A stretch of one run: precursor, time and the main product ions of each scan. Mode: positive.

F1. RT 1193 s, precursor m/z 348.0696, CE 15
data = {106.057: 27, 136.063: 22, 148.064: 34, 156.887: 53, 195.975: 20, 204.835: 100, 205.836: 20, 206.829: 20, 212.825: 20, 222.845: 71, 229.825: 35, 248.827: 26, 249.832: 46, 266.833: 22, 266.839: 26, 313.801: 22, 331.086: 34, 331.800: 21}

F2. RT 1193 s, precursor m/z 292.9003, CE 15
data = {111.043: 24, 134.894: 42, 142.874: 29, 144.868: 51, 148.937: 55, 175.013: 52, 178.077: 56, 187.869: 30, 192.875: 28, 205.840: 30, 209.874: 100, 214.829: 33, 215.862: 37, 221.054: 33, 227.824: 31, 229.894: 23, 255.074: 49, 277.872: 49}

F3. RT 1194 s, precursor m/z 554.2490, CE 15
data = {124.938: 67, 158.923: 69, 200.950: 65, 308.072: 91, 316.729: 74, 328.774: 74, 375.776: 88, 396.753: 67, 407.693: 100, 412.809: 84, 416.808: 70, 424.751: 70, 427.657: 91, 465.748: 84, 479.714: 70, 507.754: 67, 517.199: 67, 527.701: 86}

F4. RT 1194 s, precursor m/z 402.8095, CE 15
data = {152.903: 82, 170.912: 39, 179.078: 44, 217.944: 55, 246.881: 48, 264.800: 49, 275.825: 39, 280.799: 82, 287.088: 51, 289.856: 53, 297.849: 66, 313.767: 55, 313.950: 68, 326.798: 100, 329.800: 59, 332.860: 39, 342.772: 48, 391.319: 58}

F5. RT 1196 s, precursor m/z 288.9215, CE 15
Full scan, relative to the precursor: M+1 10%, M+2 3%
data = {111.875: 32, 116.871: 35, 128.874: 35, 132.910: 94, 133.002: 62, 133.028: 43, 142.871: 30, 144.141: 56, 145.874: 89, 150.916: 30, 156.893: 100, 172.930: 79, 181.970: 68, 209.880: 56, 217.854: 97, 231.117: 30, 251.875: 40, 252.903: 48}

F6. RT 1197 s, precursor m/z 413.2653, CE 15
data = {158.895: 63, 170.917: 83, 186.847: 48, 204.830: 49, 207.902: 100, 223.848: 50, 264.805: 63, 266.803: 78, 267.802: 50, 268.796: 73, 290.766: 65, 312.810: 62, 324.860: 57, 331.819: 53, 345.818: 48, 354.825: 48, 379.760: 50, 397.805: 53}

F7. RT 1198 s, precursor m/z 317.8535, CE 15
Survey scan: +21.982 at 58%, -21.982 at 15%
data = {124.903: 47, 128.895: 69, 144.932: 38, 156.882: 47, 159.070: 32, 174.091: 32, 184.898: 64, 188.855: 46, 191.820: 35, 191.872: 38, 194.834: 40, 208.830: 42, 232.830: 60, 235.901: 56, 253.846: 35, 257.909: 53, 283.849: 100, 301.853: 33}

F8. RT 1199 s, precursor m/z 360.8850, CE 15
data = {101.110: 64, 139.098: 58, 145.870: 69, 177.904: 58, 185.094: 71, 190.943: 58, 200.996: 62, 206.902: 63, 206.908: 63, 228.797: 62, 251.814: 58, 254.842: 64, 271.843: 78, 278.811: 95, 283.817: 58, 290.861: 71, 296.819: 100, 326.958: 78}

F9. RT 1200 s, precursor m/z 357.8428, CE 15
data = {145.933: 34, 164.876: 34, 166.060: 29, 173.864: 87, 189.833: 82, 196.921: 28, 206.902: 100, 234.874: 29, 236.837: 42, 257.835: 34, 258.904: 28, 273.857: 39, 278.836: 49, 279.861: 43, 281.810: 40, 288.815: 27, 302.780: 34, 333.400: 55}

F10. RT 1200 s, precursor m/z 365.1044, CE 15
data = {185.802: 47, 186.045: 83, 212.795: 49, 229.860: 62, 234.948: 62, 242.855: 75, 249.844: 47, 252.837: 100, 261.985: 64, 285.834: 47, 290.830: 57, 291.827: 53, 297.155: 75, 301.803: 49, 314.843: 49, 325.834: 47, 339.150: 57, 348.857: 47}

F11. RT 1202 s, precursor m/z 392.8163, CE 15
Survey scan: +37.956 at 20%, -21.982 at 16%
data = {165.031: 42, 188.860: 53, 189.055: 44, 195.889: 38, 203.890: 33, 209.080: 38, 238.810: 40, 251.015: 35, 263.842: 51, 277.279: 35, 285.789: 34, 295.790: 38, 303.811: 38, 332.823: 38, 332.946: 66, 349.025: 87, 349.036: 100, 356.812: 51}

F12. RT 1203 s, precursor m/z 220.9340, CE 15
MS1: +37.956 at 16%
data = {111.892: 68, 148.911: 73, 150.201: 100}

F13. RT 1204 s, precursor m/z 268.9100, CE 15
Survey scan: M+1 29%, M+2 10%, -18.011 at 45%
data = {107.972: 46, 138.874: 28, 155.901: 77, 169.864: 36, 170.934: 100, 171.861: 35, 174.106: 32, 192.872: 37, 198.952: 33, 208.858: 63, 210.876: 33, 210.896: 75, 221.884: 28, 228.894: 75, 233.855: 28, 237.006: 47, 255.156: 54, 257.813: 46}

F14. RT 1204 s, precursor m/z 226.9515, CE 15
data = {116.936: 54, 176.927: 85, 191.947: 100, 195.000: 96}

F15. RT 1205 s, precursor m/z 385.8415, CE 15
data = {124.004: 57, 137.048: 45, 218.829: 45, 254.848: 77, 264.795: 47, 266.844: 61, 277.132: 59, 281.828: 43, 283.791: 52, 283.846: 59, 295.847: 100, 296.839: 43, 317.844: 43, 321.832: 55, 323.831: 48, 327.809: 43, 342.862: 45, 371.801: 47}

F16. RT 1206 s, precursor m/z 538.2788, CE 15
data = {148.009: 100, 192.002: 84, 321.093: 57, 329.846: 46, 357.349: 71, 368.834: 65, 380.785: 49, 395.259: 79, 402.774: 80, 402.818: 53, 421.865: 46, 449.233: 90, 450.686: 51, 451.780: 78, 470.383: 54, 473.764: 51, 502.262: 83, 538.276: 53}

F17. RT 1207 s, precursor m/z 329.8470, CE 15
data = {111.124: 69, 112.923: 44, 138.184: 62, 192.147: 43, 198.870: 43, 209.876: 76, 210.950: 44, 211.828: 49, 225.842: 79, 240.874: 56, 249.826: 43, 267.837: 62, 268.879: 57, 269.838: 100, 277.806: 53, 293.830: 46, 294.874: 43, 295.819: 47}

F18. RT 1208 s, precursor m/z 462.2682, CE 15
data = {107.088: 44, 126.944: 47, 162.082: 45, 169.103: 41, 173.133: 76, 175.114: 93, 192.045: 41, 199.228: 49, 208.035: 41, 252.073: 74, 262.871: 51, 330.839: 49, 331.808: 43, 337.737: 83, 357.777: 100, 363.177: 64, 372.775: 64, 447.803: 50}

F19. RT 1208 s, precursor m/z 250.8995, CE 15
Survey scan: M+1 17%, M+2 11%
data = {122.948: 100, 132.905: 67, 144.910: 40, 158.884: 29, 168.928: 38}

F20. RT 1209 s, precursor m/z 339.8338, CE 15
data = {116.932: 85, 143.086: 55, 189.851: 57, 196.886: 45, 204.835: 70, 206.826: 48, 207.877: 57, 224.914: 100, 225.845: 48, 228.150: 57, 232.840: 65, 234.212: 58, 235.857: 72, 256.849: 90, 260.832: 52, 274.889: 43, 304.807: 47, 305.750: 45}

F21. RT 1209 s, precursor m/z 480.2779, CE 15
data = {144.932: 89, 145.100: 62, 158.922: 72, 194.881: 85, 200.040: 100, 289.062: 70, 307.111: 68, 320.907: 62, 329.847: 68, 349.895: 70, 366.747: 74, 374.785: 83, 391.812: 70, 411.754: 87, 417.767: 64, 421.773: 66, 423.828: 70, 462.268: 74}

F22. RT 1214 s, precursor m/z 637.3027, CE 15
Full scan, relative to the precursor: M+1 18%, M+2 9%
data = {173.085: 51, 240.925: 66, 337.932: 35, 364.813: 34, 368.843: 37, 388.818: 35, 432.783: 42, 446.790: 55, 458.817: 58, 467.206: 100, 467.768: 44, 476.745: 35, 513.697: 63, 524.767: 38, 530.703: 41, 576.175: 55, 576.201: 49, 586.935: 35}

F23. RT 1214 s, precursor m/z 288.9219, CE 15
data = {129.881: 53, 132.902: 57, 150.920: 73, 156.928: 49, 176.914: 33, 178.904: 39, 185.204: 39, 192.868: 84, 211.873: 40, 217.864: 48, 218.866: 37, 228.881: 51, 229.872: 100, 229.880: 61, 231.919: 40, 233.856: 46, 234.886: 40, 246.126: 46}

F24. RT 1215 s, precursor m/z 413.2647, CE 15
data = {194.884: 41, 204.836: 100, 246.767: 54, 262.770: 42, 262.792: 64, 272.810: 54, 281.824: 50, 282.812: 51, 304.753: 43, 307.857: 50, 327.810: 57, 329.815: 73, 338.761: 41, 339.821: 55, 349.347: 54, 352.754: 51, 353.789: 54, 369.838: 49}

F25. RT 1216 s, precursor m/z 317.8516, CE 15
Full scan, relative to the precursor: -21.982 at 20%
data = {127.977: 74, 128.872: 87, 142.889: 77, 175.865: 95, 191.079: 90, 203.848: 69, 212.863: 69, 215.851: 100, 216.826: 69, 229.861: 87, 230.881: 92, 233.834: 79, 237.828: 69, 256.832: 69, 258.859: 95, 258.904: 87, 262.835: 90, 281.173: 85}

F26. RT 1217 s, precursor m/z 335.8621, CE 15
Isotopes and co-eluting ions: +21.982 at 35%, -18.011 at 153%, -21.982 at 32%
data = {132.904: 56, 133.066: 58, 156.889: 76, 189.843: 56, 190.847: 71, 193.908: 62, 206.898: 61, 235.843: 75, 249.836: 53, 260.822: 53, 261.856: 89, 273.805: 65, 273.862: 55, 280.795: 56, 293.837: 58, 295.834: 51, 317.851: 72, 330.780: 100}

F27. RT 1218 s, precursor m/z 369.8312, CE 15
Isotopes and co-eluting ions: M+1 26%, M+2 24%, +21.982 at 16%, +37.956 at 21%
data = {149.130: 70, 174.874: 48, 175.195: 59, 190.940: 64, 191.877: 61, 223.847: 71, 244.790: 55, 250.849: 44, 252.906: 42, 255.939: 52, 265.809: 64, 267.800: 55, 281.022: 45, 284.793: 67, 285.816: 58, 292.305: 100, 325.831: 64, 332.854: 74}

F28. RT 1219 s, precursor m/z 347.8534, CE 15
data = {125.916: 34, 136.063: 100, 156.892: 79, 204.838: 83, 205.837: 53, 222.845: 61, 249.836: 36, 253.828: 32, 263.076: 32, 265.826: 64, 266.833: 79, 268.830: 37, 271.839: 67, 287.849: 37, 293.815: 38, 306.233: 54, 311.830: 62, 314.798: 63}

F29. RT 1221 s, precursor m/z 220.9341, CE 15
data = {117.229: 100, 133.912: 26}

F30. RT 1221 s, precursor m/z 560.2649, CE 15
data = {200.025: 28, 299.896: 9, 300.021: 17, 315.821: 15, 320.837: 9, 339.760: 9, 352.982: 11, 378.798: 9, 382.800: 12, 382.811: 10, 401.696: 8, 413.674: 11, 436.704: 11, 448.070: 10, 472.697: 10, 492.167: 10, 560.257: 100, 560.268: 50}

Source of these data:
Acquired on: Waters SYNAPT G2-S
